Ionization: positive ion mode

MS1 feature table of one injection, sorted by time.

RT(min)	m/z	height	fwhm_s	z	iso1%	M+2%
13.37	184.989	5.7e1	3	-	-	-
13.37	100.016	2.5e1	4	-	-	-
13.37	117.963	1.6e1	5	-	-	-
13.38	245.887	2.1e1	6	-	-	-
13.39	156.987	1.6e1	9	-	-	-
13.39	186.979	3.4e1	5	-	-	-
13.39	110.021	3.1e1	4	-	-	-
13.39	337.279	1.7e1	6	-	-	-
13.40	141.960	4.7e1	16	-	-	-
13.40	115.964	3.2e1	6	-	-	-
13.40	154.973	1.9e1	9	-	-	-
13.42	243.891	4.3e1	6	-	-	-
13.43	142.991	1.5e1	5	-	-	-
13.44	100.012	2.5e1	15	-	-	-
13.45	186.984	3.0e1	3	-	-	-
13.45	125.970	1.2e1	3	-	-	-
13.45	182.971	4.6e1	6	-	-	-
13.46	140.994	3.7e1	7	-	-	-
13.47	158.964	3.1e1	4	-	-	-
13.49	141.985	3.5e1	8	-	-	-
13.51	113.966	2.9e1	16	-	-	-
13.52	140.998	4.1e1	10	-	-	-
13.53	145.957	2.4e1	11	-	-	-
13.53	100.964	8.1e0	3	-	-	-
13.54	241.887	2.9e1	8	-	-	-
13.54	182.194	1.1e1	5	-	-	-
13.55	100.959	9.1e0	5	-	-	-
13.55	246.886	9.1e0	4	-	-	-
13.55	146.982	8.0e0	16	-	-	-
13.55	101.969	7.1e0	2	-	-	-
13.56	165.994	1.7e1	6	-	-	-
13.56	130.971	1.0e1	6	-	-	-
13.56	195.992	8.0e0	3	-	-	-
13.56	128.958	7.1e0	5	-	-	-
13.56	156.990	1.4e1	3	-	-	-
13.56	112.965	8.1e0	7	-	-	-
13.60	408.373	9.1e0	5	-	-	-
13.60	526.449	8.1e0	5	-	-	-
13.61	243.887	4.6e1	13	-	-	-
13.62	639.146	8.7e0	4	-	-	-
13.63	182.969	3.2e1	7	-	-	-
13.63	142.994	1.7e1	12	-	-	-
13.63	337.275	1.7e1	5	-	-	-
13.63	466.275	1.4e1	3	-	-	-
13.66	290.605	1.2e1	3	-	-	-
13.66	137.966	1.2e1	11	-	-	-
13.66	223.990	2.2e1	9	-	-	-
13.67	302.983	2.3e1	6	-	-	-
13.67	153.964	9.6e0	5	-	-	-
13.68	447.258	4.4e1	6	-	-	-
13.68	138.972	8.1e0	4	-	-	-
13.70	182.966	3.7e1	9	-	-	-
13.70	484.271	8.3e0	5	-	-	-
13.71	141.957	3.8e1	9	-	-	-
13.71	101.510	1.4e1	8	-	-	-
13.71	540.197	1.1e1	3	-	-	-
13.72	141.000	4.2e1	5	-	-	-
13.72	158.964	2.8e1	7	-	-	-
13.72	244.895	9.1e0	8	-	-	-
13.72	140.959	9.1e0	5	-	-	-
13.74	112.518	3.7e1	32	-	-	-
13.74	112.971	9.1e0	7	-	-	-
13.75	117.961	1.2e1	4	-	-	-
13.76	834.616	1.5e1	2	-	-	-
13.76	244.888	1.4e1	4	-	-	-
13.76	154.997	9.1e0	4	-	-	-
13.76	167.991	7.6e0	5	-	-	-
13.77	137.975	1.7e1	4	-	-	-
13.77	156.987	1.2e1	4	-	-	-
13.77	186.982	3.6e1	6	-	-	-
13.78	115.968	3.4e1	21	-	-	-
13.78	751.526	1.5e1	5	-	-	-
13.78	125.973	1.2e1	4	-	-	-
13.80	422.377	1.1e1	5	-	-	-
13.82	140.997	4.3e1	9	-	-	-
13.82	241.886	2.8e1	9	-	-	-
13.83	145.957	3.3e1	20	-	-	-
13.83	795.562	1.2e1	5	-	-	-
13.83	141.986	4.3e1	7	-	-	-
13.83	115.964	3.1e1	4	-	-	-
13.84	142.987	1.9e1	6	-	-	-
13.85	746.569	1.5e1	8	-	-	-
13.86	113.967	2.3e1	9	-	-	-
13.86	385.285	1.1e1	4	-	-	-
13.86	183.968	8.1e0	5	-	-	-
13.87	363.324	1.5e1	3	-	-	-
13.88	155.007	7.3e0	4	-	-	-
13.88	223.992	1.9e1	4	-	-	-
13.88	364.340	1.4e1	6	-	-	-
13.88	592.597	9.1e0	3	-	-	-
13.89	707.518	7.1e0	5	-	-	-
13.90	100.960	1.2e1	5	-	-	-
13.92	109.517	9.1e0	7	-	-	-
13.93	144.987	1.3e1	4	-	-	-
13.94	243.890	5.1e1	7	-	-	-
13.94	186.981	3.4e1	4	1	15	-
13.94	117.960	1.4e1	5	-	-	-
13.95	284.917	2.0e1	6	-	-	-
13.99	355.289	7.1e0	4	-	-	-
13.99	186.978	3.4e1	4	-	-	-
13.99	538.540	1.2e1	6	-	-	-
13.99	244.890	1.0e1	6	-	-	-
14.00	834.617	1.6e1	4	-	-	-
14.00	480.451	8.1e0	6	-	-	-
14.01	608.635	1.0e1	4	-	-	-
14.02	141.961	4.7e1	4	-	-	-
14.02	182.970	4.2e1	7	-	-	-
14.02	141.986	3.9e1	5	-	-	-
14.04	839.573	1.0e1	6	-	-	-
14.05	101.010	1.3e1	8	-	-	-
14.05	165.994	2.2e1	15	-	-	-
14.05	112.954	1.0e1	4	-	-	-
14.05	550.539	7.5e0	4	-	-	-
14.06	100.013	2.5e1	8	-	-	-
14.07	113.965	2.0e1	9	-	-	-
14.08	142.993	2.1e1	10	-	-	-
14.08	291.897	1.0e1	4	-	-	-
14.09	241.890	2.9e1	16	-	-	-
14.09	182.196	1.0e1	7	-	-	-
14.09	592.586	9.1e0	5	-	-	-
14.09	604.580	8.1e0	4	-	-	-
14.10	100.015	2.1e1	14	-	-	-
14.10	746.576	1.5e1	4	-	-	-
14.10	751.526	1.1e1	8	-	-	-
14.11	160.980	8.1e0	9	-	-	-
14.12	140.997	4.7e1	21	-	-	-
14.12	114.016	1.5e1	26	-	-	-
14.13	115.966	3.6e1	22	-	-	-
14.13	101.072	2.8e1	19	-	-	-
14.14	165.990	2.4e1	9	-	-	-
14.14	125.972	1.6e1	3	-	-	-
14.14	144.994	1.1e1	5	-	-	-
14.15	145.960	3.7e1	18	-	-	-
14.16	182.970	3.7e1	4	-	-	-
14.16	562.540	1.0e1	5	-	-	-
14.16	241.893	2.0e1	4	-	-	-
14.16	158.968	1.9e1	5	-	-	-
14.16	628.572	1.0e1	6	-	-	-
14.16	215.899	8.1e0	3	-	-	-
14.17	223.991	2.7e1	11	-	-	-
14.17	144.983	1.7e1	8	-	-	-
14.17	378.351	1.5e1	4	-	-	-
14.18	707.502	1.0e1	5	-	-	-
14.19	182.965	3.8e1	4	-	-	-
14.19	100.957	1.1e1	5	-	-	-
14.19	401.302	1.1e1	3	-	-	-
14.19	663.464	7.7e0	3	-	-	-
14.21	101.508	1.6e1	14	-	-	-
14.21	256.926	1.6e1	5	-	-	-
14.21	117.967	1.1e1	9	-	-	-
14.21	117.961	1.3e1	8	-	-	-
14.21	149.025	9.1e0	8	-	-	-
14.22	580.587	1.1e1	6	-	-	-
14.23	650.654	1.1e1	6	-	-	-
14.23	146.987	1.1e1	15	-	-	-
14.23	590.560	1.0e1	3	-	-	-
14.23	178.984	7.1e0	9	-	-	-
14.25	114.019	1.2e1	4	-	-	-
14.25	662.653	8.1e0	3	-	-	-
14.26	284.920	2.9e1	4	-	-	-
14.26	110.021	2.0e1	9	-	-	-
14.26	144.986	2.0e1	4	-	-	-
14.26	554.561	8.1e0	3	-	-	-
14.27	658.504	1.1e1	4	-	-	-
14.27	638.674	7.8e0	3	-	-	-
14.27	102.506	7.1e0	5	-	-	-
14.27	614.505	1.4e1	7	-	-	-
14.27	313.906	1.0e1	6	-	-	-
14.27	648.652	8.1e0	3	-	-	-
14.28	480.452	1.1e1	4	-	-	-
14.29	286.910	1.5e1	5	-	-	-
14.29	632.612	9.1e0	4	-	-	-
14.30	142.991	2.3e1	8	-	-	-
14.31	241.889	2.7e1	5	-	-	-
14.32	101.069	2.4e1	4	-	-	-
14.32	526.437	1.8e1	4	-	-	-
14.32	101.506	1.4e1	4	-	-	-
14.32	604.581	1.2e1	4	-	-	-
14.32	438.380	1.1e1	2	-	-	-
14.32	223.989	3.0e1	6	-	-	-
14.33	552.555	1.4e1	5	-	-	-
14.33	113.970	1.4e1	4	-	-	-
14.33	101.010	1.2e1	5	-	-	-
14.34	100.011	2.3e1	13	-	-	-
14.34	795.557	8.5e0	5	-	-	-
14.35	186.982	3.6e1	17	-	-	-
14.35	159.970	1.3e1	4	-	-	-
14.35	569.567	8.1e0	5	-	-	-
14.36	548.519	1.1e1	9	-	-	-
14.36	125.971	1.0e1	3	-	-	-
14.36	160.976	7.1e0	6	-	-	-
14.37	522.496	1.1e1	4	-	-	-
14.37	582.582	9.1e0	3	-	-	-
14.37	378.344	9.1e0	3	-	-	-
14.37	660.654	8.1e0	4	-	-	-
14.38	648.647	1.0e1	3	-	-	-
14.38	630.597	7.2e0	4	-	-	-
14.38	245.884	3.1e1	13	-	-	-
14.38	286.911	1.7e1	3	-	-	-
14.38	751.549	8.1e0	5	-	-	-
